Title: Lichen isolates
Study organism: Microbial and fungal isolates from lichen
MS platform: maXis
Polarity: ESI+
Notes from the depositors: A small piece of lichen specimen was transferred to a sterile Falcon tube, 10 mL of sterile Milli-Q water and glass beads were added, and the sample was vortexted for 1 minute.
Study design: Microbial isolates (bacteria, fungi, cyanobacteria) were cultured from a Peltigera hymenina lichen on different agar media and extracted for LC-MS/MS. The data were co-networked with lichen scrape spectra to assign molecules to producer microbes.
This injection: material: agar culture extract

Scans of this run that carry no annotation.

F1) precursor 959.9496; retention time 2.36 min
- Very strong, 50-100%: 120.074,425.873,648.789,727.054,744.910,805.204,892.592,953.367,953.484

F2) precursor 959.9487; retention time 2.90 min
- Very strong, 50-100%: 107.968,537.091,637.558,676.895,678.626,802.884,808.472,838.820,847.106,858.493,956.534,958.000

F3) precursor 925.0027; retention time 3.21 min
- Very strong, 50-100%: 922.012
- Strong, 20-50%: 923.017
- Medium, 5-20%: 565.971,789.987
- Weak, 0-5%: 322.215,454.962,540.514,570.564,677.982,796.534,899.293,915.145,922.340,922.575

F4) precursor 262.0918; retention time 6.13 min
- Very strong, 50-100%: 262.093
- Medium, 5-20%: 106.081,110.075,113.067,129.105,182.036,190.017,209.075,217.074,220.021,225.971,227.017,241.154,257.048

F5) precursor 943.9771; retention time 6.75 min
- Very strong, 50-100%: 943.990
- Medium, 5-20%: 136.079,412.034,534.230,567.867,572.077,584.195,646.054,653.767,750.794,774.606,813.056,867.896,922.112

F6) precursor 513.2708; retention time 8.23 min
- Very strong, 50-100%: 133.088,166.084,177.110,188.098,199.127,210.110,221.139,232.129,265.140,276.156,309.161,505.954,506.285,511.622

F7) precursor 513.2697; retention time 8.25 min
- Very strong, 50-100%: 133.084,177.111,188.099,232.125,505.953
- Strong, 20-50%: 166.095,199.117,210.111,254.140,279.820,309.169,504.953,511.282,511.614

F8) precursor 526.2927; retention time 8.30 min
- Very strong, 50-100%: 133.084,166.090,177.111,188.103,254.141
- Strong, 20-50%: 144.072,210.112,221.139,243.150,257.805,265.160,309.164,520.631,521.310

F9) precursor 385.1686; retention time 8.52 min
- Very strong, 50-100%: 385.173
- Medium, 5-20%: 171.055,191.116,218.127,255.178,261.046,282.993,284.173,314.125,330.395,352.182,361.144,364.115,383.053

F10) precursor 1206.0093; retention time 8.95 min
- Very strong, 50-100%: 285.017
- Strong, 20-50%: 286.021,287.011
- Medium, 5-20%: 57.969,269.021,286.308,324.170,1092.517,1119.504,1126.715
- Weak, 0-5%: 170.025,238.787,283.091,284.926

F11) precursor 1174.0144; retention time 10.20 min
- Very strong, 50-100%: 253.039
- Strong, 20-50%: 254.040
- Medium, 5-20%: 255.029,256.038,943.993,944.989
- Weak, 0-5%: 238.160,265.779,271.042,271.068,943.566,995.685,1019.573,1061.445

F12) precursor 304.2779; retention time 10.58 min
- Very strong, 50-100%: 256.264
- Strong, 20-50%: 144.009,164.803,185.062,188.905,256.892,257.127,257.263,262.815,263.903,280.858,293.182,302.266
- Medium, 5-20%: 216.812

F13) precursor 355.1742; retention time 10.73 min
- Very strong, 50-100%: 189.085
- Medium, 5-20%: 121.842,171.047,190.088,207.089,330.049,355.180
- Weak, 0-5%: 113.849,115.950,180.835,183.069,191.111,311.323,316.999

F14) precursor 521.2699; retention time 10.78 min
- Very strong, 50-100%: 189.084,355.180,521.276
- Strong, 20-50%: 356.184
- Medium, 5-20%: 47.049,190.087,193.205,195.110,201.080,354.385,357.200,423.170,507.499,519.252

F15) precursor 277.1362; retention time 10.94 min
- Very strong, 50-100%: 277.139
- Medium, 5-20%: 113.966,145.103,147.987,160.185,195.910,195.934,201.973,213.923,233.924,236.207,236.935,254.963,257.182

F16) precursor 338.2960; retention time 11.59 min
- Very strong, 50-100%: 338.299
- Medium, 5-20%: 211.239,270.092,271.100,279.049,294.888,303.249,322.176,323.159

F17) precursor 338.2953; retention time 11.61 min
- Very strong, 50-100%: 115.935,129.996,147.088,164.958,212.061,271.166,279.705,293.891,296.011,331.963,336.180,336.289

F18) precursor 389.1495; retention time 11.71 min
- Very strong, 50-100%: 130.046,145.905,171.000,171.114,173.091,193.080,265.230,285.846,290.184,298.311,317.882,334.882,347.669,387.226

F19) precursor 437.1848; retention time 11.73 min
- Very strong, 50-100%: 437.191
- Medium, 5-20%: 178.179,233.070,240.923,245.876,277.095,285.954,293.963,318.393,334.111,381.690,393.043,419.159
- Weak, 0-5%: 280.881

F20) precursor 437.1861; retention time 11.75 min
- Very strong, 50-100%: 437.192
- Medium, 5-20%: 121.101,178.009,185.886,271.855,308.827,340.272,361.703,379.062,421.338,423.285,423.829,434.741,435.230

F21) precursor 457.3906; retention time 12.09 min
- Very strong, 50-100%: 457.397
- Medium, 5-20%: 116.070,158.083,380.310,454.746,455.180
- Weak, 0-5%: 97.069,121.099,167.061,228.197,267.091,318.184,372.138,455.270

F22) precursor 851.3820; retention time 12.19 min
- Very strong, 50-100%: 437.191
- Strong, 20-50%: 438.194
- Medium, 5-20%: 288.914,303.116,381.391,381.768,393.426,410.839,439.201,637.945,806.798,807.998,810.018,813.807

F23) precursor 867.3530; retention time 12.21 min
- Very strong, 50-100%: 453.166
- Strong, 20-50%: 454.170
- Medium, 5-20%: 455.168
- Weak, 0-5%: 368.038,380.890,411.998,437.192,438.201,452.991,456.164

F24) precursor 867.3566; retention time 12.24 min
- Very strong, 50-100%: 453.167
- Strong, 20-50%: 454.169
- Medium, 5-20%: 455.168
- Weak, 0-5%: 438.201,456.172

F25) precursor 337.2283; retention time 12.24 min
- Very strong, 50-100%: 337.231
- Medium, 5-20%: 51.064,237.003,237.122,243.898,268.107,292.899,296.963,314.036,314.086

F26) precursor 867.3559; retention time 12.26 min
- Very strong, 50-100%: 453.165
- Strong, 20-50%: 454.169,455.166
- Weak, 0-5%: 246.834,264.249,384.159,437.194,452.892,453.690,456.168,525.009

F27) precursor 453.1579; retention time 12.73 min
- Very strong, 50-100%: 121.009,133.982,209.095,226.244,237.144,279.216,281.185,311.361,314.866,347.009,373.210,427.979,450.288,451.164

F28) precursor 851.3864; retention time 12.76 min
- Very strong, 50-100%: 437.193
- Strong, 20-50%: 438.193
- Medium, 5-20%: 439.198
- Weak, 0-5%: 135.002,299.325,320.945,372.004,439.369,537.244,609.396,698.762,761.830,802.874,808.999

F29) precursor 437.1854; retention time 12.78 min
- Very strong, 50-100%: 197.168,200.071,206.050,209.222,254.289,303.126,304.870,313.194,348.780,352.414,357.354,364.408,422.368,434.244

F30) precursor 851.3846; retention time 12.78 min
- Very strong, 50-100%: 437.191
- Strong, 20-50%: 438.196
- Medium, 5-20%: 280.168,302.674,403.114,436.274,437.339,563.290,592.693,746.340,772.292,776.679,780.172,808.011

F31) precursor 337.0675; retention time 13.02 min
- Very strong, 50-100%: 173.146,185.889,213.144,216.010,221.115,235.135,239.164,241.180,256.895,276.704,291.899,324.012,324.679,335.215

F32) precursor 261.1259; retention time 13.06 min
- Very strong, 50-100%: 111.906,138.889,142.072,148.149,219.933,221.914,230.899

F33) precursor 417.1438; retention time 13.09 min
- Very strong, 50-100%: 417.149
- Medium, 5-20%: 107.087,107.962,119.082,120.086,129.090,281.910,312.860,344.996,345.203,349.164,360.883,415.213,415.257

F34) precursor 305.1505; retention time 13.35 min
- Very strong, 50-100%: 305.152
- Medium, 5-20%: 90.931,137.852,159.131,206.859,208.870,218.898,227.176,228.254,243.913,262.079,263.899,286.025,298.161

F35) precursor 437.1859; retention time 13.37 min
- Very strong, 50-100%: 437.192
- Medium, 5-20%: 417.075,421.351
- Weak, 0-5%: 208.902,215.130,226.088,318.187,348.932,357.084,357.348,357.374,383.334,423.301,435.139

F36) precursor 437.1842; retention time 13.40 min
- Very strong, 50-100%: 102.065,158.965,180.105,215.142,222.968,259.098,371.163,383.309,389.256,395.069,395.366,396.990,409.126,430.213

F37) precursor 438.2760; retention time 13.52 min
- Very strong, 50-100%: 60.988,155.050,175.143,186.122,247.154,294.953,303.138,324.886,359.239,379.310,391.265,405.298,429.000,436.371

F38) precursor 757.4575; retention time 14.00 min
- Very strong, 50-100%: 183.104,226.948,289.906,322.305,477.316,671.284,690.275,707.772,710.979,718.008,753.574,755.518

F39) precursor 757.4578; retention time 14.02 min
- Very strong, 50-100%: 757.465
- Medium, 5-20%: 158.956,217.079,294.175,351.160,365.123,391.191,467.087,530.718,560.743,605.496,662.008,700.542,734.717

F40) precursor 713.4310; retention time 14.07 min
- Very strong, 50-100%: 383.286
- Strong, 20-50%: 109.102,145.046,213.103,234.196,339.161,367.145,374.885,387.267,398.837,401.288,627.238,710.114,710.471

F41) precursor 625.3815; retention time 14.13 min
- Very strong, 50-100%: 625.387
- Medium, 5-20%: 184.101,186.027,199.085,226.954,265.866,282.120,351.156,394.330,458.310,466.347,526.288,621.374,622.431

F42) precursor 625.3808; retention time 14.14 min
- Very strong, 50-100%: 625.389
- Medium, 5-20%: 183.101,199.081,256.856,289.123,362.919,424.900,445.863,500.894,541.371,551.027,582.838,592.537,623.235

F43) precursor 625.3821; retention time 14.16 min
- Very strong, 50-100%: 88.962,123.038,184.045,235.138,272.177,294.940,310.168,322.162,444.881,504.836,531.768,621.816,622.436,622.868

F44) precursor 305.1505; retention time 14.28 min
- Very strong, 50-100%: 149.022,216.903,227.890,263.904,292.800,303.232
- Strong, 20-50%: 97.900,104.890,149.108,158.031,166.994,262.915,284.012,303.131

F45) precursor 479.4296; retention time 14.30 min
- Very strong, 50-100%: 168.051,225.139,232.119,321.318,322.323,336.077,408.788,437.360,461.424,462.433
- Strong, 20-50%: 166.088,223.031,370.888,476.824

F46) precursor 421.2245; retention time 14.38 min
- Very strong, 50-100%: 421.229
- Medium, 5-20%: 96.963,146.984,217.099,239.104,245.168,295.042,321.141,329.679,363.345,365.142,419.009,419.185
- Weak, 0-5%: 408.981

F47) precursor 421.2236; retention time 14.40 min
- Very strong, 50-100%: 419.181
- Medium, 5-20%: 146.980,149.026,302.048,308.876,322.244,323.872,342.939,374.107,386.305,396.095,417.763,418.247,418.284

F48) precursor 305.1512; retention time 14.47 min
- Very strong, 50-100%: 305.154
- Medium, 5-20%: 107.084,149.023,208.882,219.847,284.059,294.909,303.235

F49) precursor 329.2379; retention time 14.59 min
- Very strong, 50-100%: 107.084,123.118,141.122,154.181,163.149,169.079,177.158,178.201,185.032,226.235,263.902,294.257,313.892,326.381

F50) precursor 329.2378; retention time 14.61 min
- Very strong, 50-100%: 109.104,121.099,163.149,175.923,177.171,191.139,199.157,215.005,221.169,243.034,254.226,263.858,286.285,313.247

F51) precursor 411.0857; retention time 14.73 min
- Very strong, 50-100%: 78.944,160.795,195.895,217.147,286.335,317.088,343.253,371.195,373.153,391.435,392.890,396.096,396.337,408.761

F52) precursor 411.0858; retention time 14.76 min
- Very strong, 50-100%: 92.024,125.020,135.090,149.198,177.158,276.945,308.946,319.922,325.338,371.121,374.234,399.012,408.257,409.295

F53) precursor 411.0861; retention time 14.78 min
- Very strong, 50-100%: 411.092
- Weak, 0-5%: 95.090,124.891,126.010,136.991,231.087,294.786,326.744,357.062,371.161,384.745,387.091,395.766,409.271

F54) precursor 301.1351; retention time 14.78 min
- Very strong, 50-100%: 301.137
- Medium, 5-20%: 152.066,160.079,193.786,193.897,196.944,233.903,245.072,281.046,283.054,283.174,284.129,289.005,299.060

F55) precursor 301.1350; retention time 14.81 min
- Very strong, 50-100%: 299.058
- Strong, 20-50%: 78.956,184.890,198.220,198.921,234.275,245.076,265.019,281.052,282.054,283.051,299.165
- Medium, 5-20%: 215.194,281.823

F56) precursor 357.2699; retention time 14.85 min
- Very strong, 50-100%: 149.125,301.138,326.136
- Strong, 20-50%: 147.112,173.972,245.769,259.024,306.028,307.224,312.198,317.109,321.255,323.116,353.719

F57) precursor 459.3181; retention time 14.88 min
- Very strong, 50-100%: 157.104
- Strong, 20-50%: 115.076,117.046,186.122,192.884,222.128,233.042,253.119,270.979,321.134,439.331,452.757,456.343,457.290

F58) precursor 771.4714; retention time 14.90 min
- Very strong, 50-100%: 184.075,201.088,226.953,227.984,322.859,420.211,430.922,434.285,485.192,495.178,536.243,548.154,557.908,768.552

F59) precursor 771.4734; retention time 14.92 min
- Very strong, 50-100%: 771.484
- Medium, 5-20%: 226.954,267.264,320.183,322.119,430.913,477.772,498.886,530.745,535.285,591.519,592.538,601.292,607.761

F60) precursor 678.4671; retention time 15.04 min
- Very strong, 50-100%: 133.082,149.096,200.945,247.209,291.226,343.234,369.077,410.871,464.273,476.893,495.895,514.289,527.448,527.531

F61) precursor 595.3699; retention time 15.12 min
- Very strong, 50-100%: 113.050,133.087,199.103,200.102,216.101,221.136,287.144,331.177,457.939,553.283,561.351,591.463,592.494,593.378

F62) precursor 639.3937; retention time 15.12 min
- Very strong, 50-100%: 109.102,199.104,302.086,395.478,421.335,501.858,524.819,534.020,553.296,570.432,600.594,607.413,630.018,636.438

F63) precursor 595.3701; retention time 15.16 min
- Very strong, 50-100%: 215.092,246.107,303.152,457.939,469.239,479.858,553.020,564.727,572.330,575.496,577.331,584.575,587.360,592.509

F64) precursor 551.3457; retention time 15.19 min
- Very strong, 50-100%: 187.131,427.167,465.234
- Strong, 20-50%: 188.148,271.832,287.143,333.826,351.155,425.214,460.544,486.490,527.982,532.947,549.832

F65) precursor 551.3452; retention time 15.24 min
- Very strong, 50-100%: 551.352
- Medium, 5-20%: 171.065,287.143,465.260
- Weak, 0-5%: 127.031,142.055,175.029,186.082,303.141,309.163,390.695,445.133,466.246,472.799

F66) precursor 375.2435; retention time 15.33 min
- Very strong, 50-100%: 375.248
- Medium, 5-20%: 174.837,249.123,265.989,295.121,305.156,308.942,313.997,333.146,353.726,373.225
- Weak, 0-5%: 152.146,283.266,335.329

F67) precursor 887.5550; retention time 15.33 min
- Very strong, 50-100%: 226.947,387.267,388.279,433.762,610.304,612.213,623.245,635.674,677.951,725.513,726.784,870.577,881.540,885.931

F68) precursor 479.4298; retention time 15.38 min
- Very strong, 50-100%: 479.435
- Strong, 20-50%: 461.423
- Medium, 5-20%: 125.100,226.137,257.802,302.217,321.334,421.755,423.369,459.405,461.252,462.238,462.424,477.429

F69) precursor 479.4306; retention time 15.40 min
- Very strong, 50-100%: 461.427
- Strong, 20-50%: 126.109,127.038,225.147,252.123,294.301,300.038,321.314,451.221,461.257,461.781,462.430,465.462,477.294

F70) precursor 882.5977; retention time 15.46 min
- Very strong, 50-100%: 387.272
- Strong, 20-50%: 121.099,127.038,138.058,158.962,226.955,266.968,356.773,357.059,443.752,513.341,802.732,824.784,882.608

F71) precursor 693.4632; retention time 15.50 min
- Very strong, 50-100%: 171.787,287.133,360.950,474.111,542.645,593.492,597.966,605.186,625.319,651.275,655.942,657.431,689.513,691.437

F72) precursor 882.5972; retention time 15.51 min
- Very strong, 50-100%: 387.276
- Strong, 20-50%: 123.118,156.078,204.063,226.945,284.811,294.953,388.295,488.437,506.334,536.335,753.081,769.412,829.718

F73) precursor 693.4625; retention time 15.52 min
- Very strong, 50-100%: 693.472
- Medium, 5-20%: 133.103,226.948,268.133,281.178,365.156,657.937
- Weak, 0-5%: 155.013,357.314,477.228,555.766,578.934,658.386,672.493

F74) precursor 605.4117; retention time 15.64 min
- Very strong, 50-100%: 176.134,207.208,265.951,297.228,305.145,321.248,449.895,464.453,483.304,567.403,570.840,603.533
- Strong, 20-50%: 336.929,539.308

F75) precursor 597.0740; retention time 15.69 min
- Very strong, 50-100%: 95.083,158.961,201.967,216.921,297.235,300.079,311.246,362.935,395.897,419.412,430.924,457.134,468.835,559.014

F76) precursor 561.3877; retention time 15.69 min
- Very strong, 50-100%: 561.395
- Medium, 5-20%: 137.103,299.297,549.978,559.513
- Weak, 0-5%: 278.037,293.936,368.955,425.849,484.745,488.495,522.569,544.429,554.876

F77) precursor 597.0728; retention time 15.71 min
- Very strong, 50-100%: 597.081
- Weak, 0-5%: 226.953,254.168,257.156,258.150,309.187,327.990,337.992,401.947,407.103,415.800,519.252,564.883,595.374

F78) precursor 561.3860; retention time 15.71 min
- Very strong, 50-100%: 561.393
- Medium, 5-20%: 254.247,288.914,463.728,481.713,526.822,548.979,559.333
- Weak, 0-5%: 239.113,309.215,319.203,419.285,508.464,523.542

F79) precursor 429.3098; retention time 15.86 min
- Very strong, 50-100%: 429.314
- Medium, 5-20%: 226.952,227.950,311.902,371.159,406.429,427.290
- Weak, 0-5%: 158.965,173.080,181.017,197.086,331.329,332.246,379.663

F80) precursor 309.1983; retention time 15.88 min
- Very strong, 50-100%: 309.203
- Medium, 5-20%: 93.006,143.084,149.025,184.883,221.153,222.066,222.149,265.130,266.275,291.154,306.181,307.147,307.171

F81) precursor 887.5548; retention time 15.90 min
- Very strong, 50-100%: 166.098,226.952,317.265,370.268,387.264,624.598,627.750,702.992,727.510,815.124,822.077,839.730,859.660,863.890

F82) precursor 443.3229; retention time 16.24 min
- Very strong, 50-100%: 443.328
- Medium, 5-20%: 181.149,210.109,238.900,301.121,359.274,388.330,409.270,425.343,429.289,439.285,441.293,441.359,441.447

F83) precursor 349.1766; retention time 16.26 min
- Very strong, 50-100%: 78.982,144.966,155.107,191.191,226.957,227.173,232.939,261.127,261.249,274.164,307.304,334.252,338.249,347.188

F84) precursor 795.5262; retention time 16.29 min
- Very strong, 50-100%: 158.966,207.997,216.921,301.228,355.263,374.303,430.903,539.211,611.087,702.861,709.515,711.626,767.631,792.081

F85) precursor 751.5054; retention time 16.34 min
- Very strong, 50-100%: 751.509
- Medium, 5-20%: 277.105,374.200,440.955,463.167,490.842,633.719,709.382
- Weak, 0-5%: 404.758,432.893,448.975,465.359,506.375,577.226

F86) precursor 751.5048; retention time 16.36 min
- Very strong, 50-100%: 751.513
- Medium, 5-20%: 262.908,555.147,558.825,749.502,749.595
- Weak, 0-5%: 162.052,184.069,476.915,486.109,511.323,747.590,748.451,749.802

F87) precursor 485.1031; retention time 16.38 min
- Very strong, 50-100%: 482.800
- Strong, 20-50%: 145.048,278.827,351.865,372.230,416.770,424.186,436.137,445.258,447.382,453.274,476.824,481.861,482.288

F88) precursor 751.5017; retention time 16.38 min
- Very strong, 50-100%: 226.981,254.949,311.259,324.915,365.270,522.627,559.145,616.022,670.267,686.029,704.946,712.391,746.671

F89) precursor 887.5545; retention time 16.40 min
- Very strong, 50-100%: 129.985,306.223,339.707,367.824,383.247,388.268,389.261,568.550,589.252,651.713,765.746,775.670,841.768,885.950

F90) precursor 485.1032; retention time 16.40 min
- Very strong, 50-100%: 485.110
- Medium, 5-20%: 145.048,211.085,254.248,349.654,427.843,428.234,428.287,453.681,482.294,482.777,483.133,483.265

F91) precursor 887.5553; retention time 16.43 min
- Very strong, 50-100%: 158.963,387.283,571.316,738.677,821.741,822.038,823.579,847.820,851.463,852.660,856.157,884.446,884.627,885.944
